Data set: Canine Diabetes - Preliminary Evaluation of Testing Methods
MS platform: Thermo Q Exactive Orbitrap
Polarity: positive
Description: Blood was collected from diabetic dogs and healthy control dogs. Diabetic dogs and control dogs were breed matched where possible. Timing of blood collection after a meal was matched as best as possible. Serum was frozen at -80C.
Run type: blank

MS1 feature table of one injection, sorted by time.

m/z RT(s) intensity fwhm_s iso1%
211.1320 699 7.5e4 3 -
225.1479 700 1.6e5 3 8
91.0084 700 1.2e5 20 -
83.5168 700 1.7e5 3 -
270.6226 701 7.3e4 4 -
73.5316 701 1.5e5 2 -
111.0549 701 6.7e4 3 -
92.5031 701 1.2e5 3 -
102.1410 701 1.1e5 2 -
101.9252 702 9.8e4 2 -
89.0080 702 2.9e5 3 -
102.1431 702 7.3e4 2 -
70.0124 702 4.9e5 2 -
102.0608 702 2.5e5 22 -
83.5168 702 1.9e5 1 -
92.5030 702 8.1e4 1 -
88.5089 703 7.8e4 4 -
92.5223 703 2.2e5 8 -
502.2916 703 1.7e5 5 -
110.9885 703 1.1e5 2 -
83.5168 704 1.6e5 2 -
89.0081 705 3.4e5 2 -
82.5371 705 2.3e5 3 -
92.5030 705 1.2e5 3 -
102.1408 705 7.0e4 1 -
88.0756 705 2.6e5 19 -
101.9253 705 6.5e4 3 -
102.0065 706 2.6e5 6 -
110.9892 706 1.0e5 3 -
213.1479 706 1.7e5 3 -
82.0191 706 1.1e5 7 -
217.1038 707 9.5e4 2 -
102.1416 707 7.4e4 3 -
77.9985 707 1.2e5 27 -
79.0178 707 1.2e5 3 -
89.0081 707 3.4e5 5 -
84.0575 707 6.9e4 3 -
82.5371 707 2.5e5 1 -
73.5316 707 1.5e5 2 -
110.9891 707 1.1e5 4 -
